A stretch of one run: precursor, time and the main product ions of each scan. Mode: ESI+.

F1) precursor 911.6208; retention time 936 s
peakList <- data.frame(moz = c(351.2686, 352.2705, 433.2714, 434.2752, 451.2818, 481.2930, 481.3652, 482.3658, 493.2929, 494.2975, 553.3137, 554.3171, 555.3211, 556.3425),
  rel = c(170, 52, 357, 95, 131, 60, 87, 30, 325, 91, 999, 339, 55, 36))

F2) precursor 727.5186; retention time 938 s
peakList <- data.frame(moz = c(184.0732, 341.3055, 342.3079, 369.2792, 727.5209),
  rel = c(159, 87, 20, 37, 999))

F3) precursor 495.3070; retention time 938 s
peakList <- data.frame(moz = c(85.0276, 89.0415, 120.0803, 122.0963, 182.0993, 191.1784, 194.1001, 196.1152, 208.1150, 438.3161, 493.2924, 495.3086),
  rel = c(47, 59, 55, 46, 61, 86, 86, 145, 47, 85, 120, 999))

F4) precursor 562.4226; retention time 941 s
peakList <- data.frame(moz = c(89.0412, 95.0847, 109.1007, 191.1783, 337.2513, 365.2462, 383.2560, 390.4083, 422.3039, 470.3084, 530.3285, 562.4219),
  rel = c(59, 64, 53, 79, 76, 54, 55, 53, 91, 119, 127, 999))

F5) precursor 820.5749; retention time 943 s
peakList <- data.frame(moz = c(184.0723, 185.0764, 369.2757, 418.3310, 423.2863, 817.5861, 818.5585, 820.5735),
  rel = c(279, 22, 20, 19, 85, 18, 399, 999))

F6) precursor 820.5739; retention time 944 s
peakList <- data.frame(moz = c(184.0730, 185.0768, 341.2833, 418.3317, 423.2869, 424.2917, 818.5598, 820.5756),
  rel = c(200, 13, 25, 44, 263, 28, 263, 999))

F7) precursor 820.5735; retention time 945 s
peakList <- data.frame(moz = c(184.0732, 323.2741, 341.2844, 351.2689, 418.3331, 419.3358, 421.2768, 423.2875, 424.2910, 817.5879, 818.5615, 820.5770),
  rel = c(87, 6, 19, 6, 32, 13, 6, 186, 17, 7, 93, 999))

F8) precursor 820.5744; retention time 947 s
peakList <- data.frame(moz = c(184.0732, 418.3318, 423.2876, 451.2842, 817.5885, 818.5618, 820.5760),
  rel = c(45, 8, 33, 5, 5, 38, 999))

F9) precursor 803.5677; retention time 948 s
peakList <- data.frame(moz = c(86.0963, 184.0731, 185.0765, 341.2837, 451.2822, 801.5577, 803.5729),
  rel = c(24, 999, 57, 31, 47, 26, 371))

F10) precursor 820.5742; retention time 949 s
peakList <- data.frame(moz = c(184.0728, 341.2831, 418.3308, 423.2866, 817.5877, 818.5588, 820.5743),
  rel = c(70, 10, 15, 44, 8, 48, 999))

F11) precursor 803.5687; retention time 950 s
peakList <- data.frame(moz = c(124.9989, 184.0725, 185.0751, 341.2827, 451.2820, 801.5583, 803.5717),
  rel = c(33, 999, 55, 41, 32, 58, 426))

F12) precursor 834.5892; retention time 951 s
peakList <- data.frame(moz = c(184.0729, 451.2823, 834.5916),
  rel = c(241, 33, 999))

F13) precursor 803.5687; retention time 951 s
peakList <- data.frame(moz = c(184.0730, 185.0756, 451.2829, 801.5559, 803.5718),
  rel = c(999, 43, 40, 122, 354))

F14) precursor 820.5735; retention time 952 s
peakList <- data.frame(moz = c(184.0728, 817.5895, 818.5604, 820.5750),
  rel = c(113, 19, 575, 999))

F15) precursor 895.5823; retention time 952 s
peakList <- data.frame(moz = c(191.1793, 589.3277, 603.3436, 615.3429, 639.3434, 641.3602, 653.3609, 845.5482, 846.5513, 847.5562, 863.5591, 864.5611, 877.5773, 895.5839),
  rel = c(135, 80, 67, 104, 131, 64, 76, 400, 228, 70, 186, 120, 61, 999))

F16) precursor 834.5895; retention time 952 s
peakList <- data.frame(moz = c(184.0725, 831.5670, 834.5908),
  rel = c(230, 36, 999))

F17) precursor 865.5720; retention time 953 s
peakList <- data.frame(moz = c(184.0726, 191.1783, 438.3005, 641.3589, 642.3652, 847.5633, 848.5664, 849.5692, 862.5837, 863.5854, 865.5739),
  rel = c(59, 49, 46, 67, 32, 740, 456, 127, 41, 107, 999))

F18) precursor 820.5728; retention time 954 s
peakList <- data.frame(moz = c(184.0727, 817.5896, 818.5599, 820.5747),
  rel = c(133, 25, 764, 999))

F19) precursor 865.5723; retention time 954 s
peakList <- data.frame(moz = c(184.0726, 191.1790, 438.3003, 641.3603, 642.3606, 847.5633, 848.5664, 849.5696, 850.5764, 862.5837, 863.5906, 865.5726),
  rel = c(67, 40, 32, 66, 29, 763, 457, 127, 28, 35, 97, 999))

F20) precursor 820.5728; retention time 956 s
peakList <- data.frame(moz = c(184.0725, 817.5880, 818.5591, 820.5736),
  rel = c(171, 32, 624, 999))

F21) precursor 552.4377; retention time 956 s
peakList <- data.frame(moz = c(340.2839, 506.3597, 550.4220, 552.4376),
  rel = c(67, 52, 999, 839))

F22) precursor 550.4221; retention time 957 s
peakList <- data.frame(moz = c(212.0660, 340.2841, 378.4081, 506.3586, 548.3735, 550.4225),
  rel = c(30, 49, 38, 27, 33, 999))

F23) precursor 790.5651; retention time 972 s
peakList <- data.frame(moz = c(184.0730, 185.0772, 788.5526, 788.6188, 790.5656),
  rel = c(999, 43, 50, 45, 633))

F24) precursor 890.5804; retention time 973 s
peakList <- data.frame(moz = c(184.0735, 426.3007, 543.3239, 561.3336, 587.3491, 603.3417, 833.5865, 888.6042, 890.5814),
  rel = c(62, 29, 24, 23, 43, 30, 19, 59, 999))

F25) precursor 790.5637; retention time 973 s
peakList <- data.frame(moz = c(184.0727, 185.0760, 609.4786, 788.5485, 788.6161, 790.5660),
  rel = c(999, 51, 34, 50, 48, 534))

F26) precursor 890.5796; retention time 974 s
peakList <- data.frame(moz = c(184.0735, 191.1791, 587.3483, 626.3735, 831.5690, 832.5732, 833.5828, 888.6043, 890.5829),
  rel = c(10, 5, 8, 5, 13, 7, 8, 16, 999))

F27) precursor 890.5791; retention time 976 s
peakList <- data.frame(moz = c(184.0730, 426.3019, 587.3496, 626.3704, 831.5685, 832.5750, 833.5798, 888.6035, 890.5825),
  rel = c(10, 6, 6, 7, 10, 8, 5, 18, 999))

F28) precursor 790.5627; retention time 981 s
peakList <- data.frame(moz = c(184.0730, 185.0766, 609.4774, 788.5494, 788.6144, 790.5646),
  rel = c(164, 9, 14, 13, 9, 999))

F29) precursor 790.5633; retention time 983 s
peakList <- data.frame(moz = c(184.0725, 185.0765, 609.4769, 610.4817, 788.5491, 788.6186, 790.5638),
  rel = c(165, 8, 10, 5, 16, 7, 999))

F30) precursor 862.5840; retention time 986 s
peakList <- data.frame(moz = c(104.1061, 124.9991, 184.0728, 262.2517, 310.1039, 328.1161, 441.3335, 862.5862),
  rel = c(77, 35, 327, 34, 54, 147, 152, 999))

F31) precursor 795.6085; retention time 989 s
peakList <- data.frame(moz = c(86.0963, 124.9998, 184.0731, 185.0764, 791.5686, 792.5800, 793.5845, 795.6089),
  rel = c(26, 26, 999, 48, 59, 410, 265, 81))

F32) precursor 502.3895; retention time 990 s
peakList <- data.frame(moz = c(81.0695, 85.0282, 95.0846, 109.1007, 123.1161, 133.1007, 137.1324, 191.1792, 365.2472, 383.2586, 452.3516, 499.4549, 500.3194, 502.3891),
  rel = c(44, 60, 69, 101, 47, 44, 52, 62, 44, 46, 91, 127, 128, 999))

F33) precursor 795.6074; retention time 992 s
peakList <- data.frame(moz = c(86.0961, 124.9992, 184.0729, 185.0763, 791.5677, 792.5789, 793.5839, 795.6091),
  rel = c(23, 30, 999, 53, 45, 223, 139, 88))

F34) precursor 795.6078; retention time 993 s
peakList <- data.frame(moz = c(86.0966, 124.9991, 184.0727, 185.0762, 791.5677, 792.5788, 793.5840, 795.6089),
  rel = c(22, 27, 999, 53, 30, 167, 107, 79))

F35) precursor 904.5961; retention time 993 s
peakList <- data.frame(moz = c(184.0735, 191.1786, 904.5974),
  rel = c(99, 46, 999))

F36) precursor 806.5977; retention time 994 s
peakList <- data.frame(moz = c(86.0959, 124.9997, 184.0727, 185.0760, 804.5791, 806.5979),
  rel = c(26, 27, 999, 53, 94, 341))

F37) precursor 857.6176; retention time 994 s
peakList <- data.frame(moz = c(184.0729, 855.5969, 857.6194),
  rel = c(999, 70, 873))

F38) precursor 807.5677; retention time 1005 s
peakList <- data.frame(moz = c(86.0961, 124.9995, 184.0726, 185.0758, 191.1792, 531.3207, 532.3250, 555.3227, 583.3539, 789.5559, 790.5603, 804.5793, 805.5773, 807.5679),
  rel = c(28, 30, 999, 50, 37, 90, 36, 24, 23, 112, 68, 72, 67, 314))

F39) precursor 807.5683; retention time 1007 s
peakList <- data.frame(moz = c(124.9991, 184.0724, 185.0760, 191.1779, 531.3214, 532.3242, 789.5564, 790.5604, 804.5782, 805.5771, 807.5684),
  rel = c(24, 999, 67, 31, 74, 22, 96, 50, 138, 123, 236))

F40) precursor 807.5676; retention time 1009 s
peakList <- data.frame(moz = c(86.0958, 124.9995, 184.0729, 185.0760, 609.4774, 789.5565, 790.5580, 804.5798, 805.5780, 807.5716),
  rel = c(36, 27, 999, 48, 27, 36, 22, 199, 172, 90))

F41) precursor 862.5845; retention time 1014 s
peakList <- data.frame(moz = c(184.0731, 438.2993, 845.5488, 846.5535, 847.5566, 859.5872, 860.5735, 862.5870),
  rel = c(104, 18, 111, 57, 21, 18, 158, 999))

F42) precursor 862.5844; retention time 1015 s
peakList <- data.frame(moz = c(184.0729, 438.2999, 440.3161, 845.5474, 846.5508, 847.5545, 860.5704, 862.5850),
  rel = c(170, 35, 23, 310, 177, 60, 441, 999))

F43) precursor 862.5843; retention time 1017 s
peakList <- data.frame(moz = c(184.0727, 438.2997, 845.5469, 846.5517, 847.5530, 860.5694, 862.5847),
  rel = c(251, 45, 199, 149, 56, 395, 999))

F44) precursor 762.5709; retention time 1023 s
peakList <- data.frame(moz = c(124.9989, 168.0778, 184.0726, 185.0758, 759.5483, 760.5552, 760.6157, 762.5690),
  rel = c(28, 23, 999, 51, 23, 160, 70, 734))

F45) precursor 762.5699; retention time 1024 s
peakList <- data.frame(moz = c(86.0960, 124.9996, 184.0727, 185.0763, 759.5493, 760.5552, 762.5696),
  rel = c(27, 31, 967, 67, 20, 163, 999))

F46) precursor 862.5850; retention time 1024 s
peakList <- data.frame(moz = c(184.0730, 438.2999, 440.3157, 860.5692, 862.5856),
  rel = c(380, 63, 55, 159, 999))

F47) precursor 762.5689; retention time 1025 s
peakList <- data.frame(moz = c(86.0963, 124.9993, 184.0731, 185.0763, 760.5567, 762.5710),
  rel = c(20, 17, 525, 30, 183, 999))

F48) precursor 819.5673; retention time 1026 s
peakList <- data.frame(moz = c(86.0964, 124.9995, 184.0732, 185.0762, 191.1792, 543.3243, 816.6404, 817.5861, 819.5700),
  rel = c(27, 40, 999, 68, 33, 41, 32, 34, 539))

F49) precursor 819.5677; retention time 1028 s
peakList <- data.frame(moz = c(104.1073, 124.9991, 184.0731, 185.0762, 816.6472, 817.5765, 819.5700),
  rel = c(34, 38, 999, 64, 40, 27, 283))

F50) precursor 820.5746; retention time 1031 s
peakList <- data.frame(moz = c(86.0959, 104.1065, 124.9994, 184.0729, 185.0758, 805.5535, 806.5546, 818.5959, 820.5762),
  rel = c(28, 26, 36, 999, 65, 47, 26, 63, 566))

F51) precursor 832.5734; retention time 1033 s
peakList <- data.frame(moz = c(86.0962, 124.9993, 184.0731, 185.0763, 439.2845, 815.5371, 816.5410, 828.5563, 828.6110, 829.5530, 829.6157, 830.5593, 830.6646, 832.5762),
  rel = c(26, 31, 999, 76, 28, 72, 39, 37, 34, 97, 39, 149, 32, 943))

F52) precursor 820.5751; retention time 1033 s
peakList <- data.frame(moz = c(86.0963, 124.9989, 184.0729, 185.0764, 798.5991, 816.6119, 817.6147, 818.6010, 820.5772),
  rel = c(24, 29, 999, 75, 23, 37, 43, 42, 278))

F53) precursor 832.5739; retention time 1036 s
peakList <- data.frame(moz = c(86.0962, 124.9994, 184.0727, 185.0760, 810.6002, 811.6044, 828.6109, 829.5464, 829.6147, 830.5579, 830.6154, 832.5749),
  rel = c(14, 17, 545, 43, 16, 14, 46, 30, 46, 55, 22, 999))

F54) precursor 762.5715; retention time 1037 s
peakList <- data.frame(moz = c(86.0963, 124.9991, 184.0727, 185.0764, 760.5811, 762.5709),
  rel = c(28, 30, 999, 54, 136, 216))

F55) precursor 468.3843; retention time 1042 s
peakList <- data.frame(moz = c(152.0711, 166.0859, 180.1374, 191.1782, 465.3663, 466.3676, 468.3840),
  rel = c(46, 49, 56, 66, 110, 210, 999))

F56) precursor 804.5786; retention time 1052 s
peakList <- data.frame(moz = c(124.9992, 184.0728, 185.0759, 426.3006, 800.6171, 801.6168, 802.6299, 804.5807),
  rel = c(17, 518, 35, 31, 29, 19, 20, 999))

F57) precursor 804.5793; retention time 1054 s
peakList <- data.frame(moz = c(86.0965, 104.1063, 124.9999, 184.0731, 185.0765, 426.3008, 800.6148, 801.6189, 802.6299, 804.5816),
  rel = c(8, 5, 6, 226, 13, 11, 10, 7, 8, 999))

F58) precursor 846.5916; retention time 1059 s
peakList <- data.frame(moz = c(86.0962, 124.9994, 184.0727, 185.0755, 842.6286, 843.6348, 844.5753, 844.6706, 846.5903),
  rel = c(30, 25, 999, 85, 51, 44, 131, 48, 635))

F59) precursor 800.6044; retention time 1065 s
peakList <- data.frame(moz = c(86.0960, 104.1065, 105.1094, 124.9991, 132.1012, 178.1065, 184.0726, 185.0766, 798.6006, 800.6035),
  rel = c(31, 412, 26, 29, 129, 27, 999, 76, 115, 560))

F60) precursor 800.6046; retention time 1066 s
peakList <- data.frame(moz = c(86.0962, 104.1067, 105.1100, 124.9993, 132.1015, 178.1066, 184.0727, 185.0762, 798.6010, 800.6039),
  rel = c(48, 435, 21, 27, 128, 24, 999, 68, 82, 412))

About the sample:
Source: Hyrtios (sponge)
Preparation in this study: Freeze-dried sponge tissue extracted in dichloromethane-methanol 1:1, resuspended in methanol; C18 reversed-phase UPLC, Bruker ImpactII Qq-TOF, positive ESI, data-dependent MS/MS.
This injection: extract: dichloromethane-methanol (1:1); method: C18 reversed phase, positive ESI, Bruker ImpactII Qq-TOF; setting: Solomon Islands; material: frozen sponge tissue
Dataset: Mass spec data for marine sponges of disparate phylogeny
